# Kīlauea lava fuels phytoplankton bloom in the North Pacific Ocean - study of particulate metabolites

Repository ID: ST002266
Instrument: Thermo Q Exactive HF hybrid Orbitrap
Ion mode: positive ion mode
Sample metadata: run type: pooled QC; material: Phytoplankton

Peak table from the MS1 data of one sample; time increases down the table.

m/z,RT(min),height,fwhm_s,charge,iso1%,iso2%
616.598,0.70,2.3e6,3,-,-,-
476.690,0.70,2.2e6,3,-,-,-
496.687,0.70,2.2e6,3,-,-,-
330.754,0.70,2.2e6,2,-,-,-
536.645,0.70,2.1e6,4,-,-,-
98.919,0.70,2.0e6,3,-,-,-
192.062,0.70,1.8e6,11,-,-,-
614.601,0.70,1.8e6,3,-,-,-
502.678,0.70,1.8e6,3,-,-,-
534.648,0.70,1.8e6,2,-,-,-
560.635,0.70,1.7e6,3,-,-,-
674.557,0.70,1.7e6,2,-,-,-
274.792,0.70,1.6e6,2,-,-,-
618.593,0.70,1.6e6,3,-,-,-
129.020,0.70,1.5e6,18,-,-,-
332.750,0.70,1.5e6,2,-,-,-
416.734,0.70,1.5e6,3,-,-,-
594.603,0.70,1.4e6,2,-,-,-
142.901,0.70,1.4e6,3,-,-,-
480.684,0.70,1.4e6,3,-,-,-
676.552,0.70,1.3e6,2,-,-,-
538.642,0.70,1.3e6,3,-,-,-
422.725,0.70,1.3e6,3,-,-,-
554.645,0.70,1.3e6,3,-,-,-
184.899,0.70,1.3e6,5,-,-,-
328.757,0.70,1.3e6,2,-,-,-
596.600,0.70,1.3e6,2,-,-,-
246.852,0.70,1.2e6,4,-,-,-
376.748,0.70,1.2e6,3,-,-,-
214.836,0.70,1.2e6,2,-,-,-
364.767,0.70,1.2e6,3,-,-,-
124.897,0.70,1.1e6,3,-,-,-
652.562,0.70,1.1e6,3,-,-,-
792.471,0.70,1.1e6,2,-,-,-
592.607,0.70,1.1e6,2,-,-,-
434.707,0.70,1.1e6,3,-,-,-
212.839,0.70,1.0e6,2,-,-,-
386.715,0.70,1.0e6,3,-,-,-
186.896,0.70,1.0e6,5,-,-,-
732.516,0.70,1.0e6,2,-,-,-
126.895,0.70,1.0e6,3,-,-,-
318.790,0.70,1.0e6,5,-,-,-
654.559,0.70,9.9e5,3,-,-,-
456.698,0.70,9.8e5,3,-,-,-
378.729,0.70,9.7e5,3,-,-,-
672.561,0.70,9.7e5,2,-,-,-
712.518,0.70,9.6e5,3,-,-,-
200.877,0.70,9.4e5,5,-,-,-
662.591,0.70,8.9e5,3,-,-,-
516.652,0.70,8.8e5,3,-,-,-
710.522,0.70,8.7e5,3,-,-,-
514.653,0.70,8.4e5,3,-,-,-
574.610,0.70,7.9e5,2,-,-,-
494.664,0.70,7.4e5,4,-,-,-
474.693,0.70,7.4e5,4,-,-,-
112.896,0.70,7.1e5,3,-,-,-
216.923,0.71,2.7e7,3,-,-,-
206.894,0.71,2.0e7,3,-,-,-
208.891,0.71,1.3e7,3,-,-,-
266.849,0.71,1.2e7,3,-,-,-
264.852,0.71,1.2e7,3,-,-,-
324.808,0.71,9.9e6,3,-,-,-
382.767,0.71,8.9e6,3,-,-,-
322.811,0.71,7.0e6,3,-,-,-
380.770,0.71,5.8e6,3,-,-,-
384.764,0.71,5.4e6,3,-,-,-
390.798,0.71,5.4e6,2,-,-,-
332.840,0.71,5.4e6,3,-,-,-
334.837,0.71,5.3e6,2,-,-,-
442.723,0.71,4.9e6,3,-,-,-
450.754,0.71,4.6e6,3,-,-,-
326.805,0.71,4.5e6,3,-,-,-
268.846,0.71,4.0e6,3,-,-,-
252.887,0.71,3.6e6,3,-,-,-
438.728,0.71,3.5e6,3,-,-,-
508.713,0.71,3.2e6,2,-,-,-
394.793,0.71,3.2e6,2,-,-,-
452.751,0.71,3.1e6,2,-,-,-
448.757,0.71,3.0e6,2,-,-,-
370.801,0.71,2.9e6,3,-,-,-
244.855,0.71,2.8e6,4,-,-,-
310.845,0.71,2.8e6,3,-,-,-
510.710,0.71,2.7e6,2,-,-,-
242.858,0.71,2.5e6,4,-,-,-
566.671,0.71,2.3e6,2,-,-,-
428.760,0.71,2.2e6,3,-,-,-
568.668,0.71,2.2e6,2,-,-,-
148.935,0.71,2.2e6,3,-,-,-
368.804,0.71,2.2e6,2,-,-,-
444.719,0.71,2.2e6,3,-,-,-
386.761,0.71,2.1e6,3,-,-,-
210.888,0.71,2.0e6,3,-,-,-
222.868,0.71,1.9e6,3,-,-,-
232.897,0.71,1.8e6,2,-,-,-
486.718,0.71,1.7e6,3,-,-,-
322.871,0.71,1.7e6,2,-,-,-
336.834,0.71,1.6e6,2,-,-,-
506.716,0.71,1.6e6,2,-,-,-
430.757,0.71,1.6e6,3,-,-,-
488.715,0.71,1.6e6,3,-,-,-
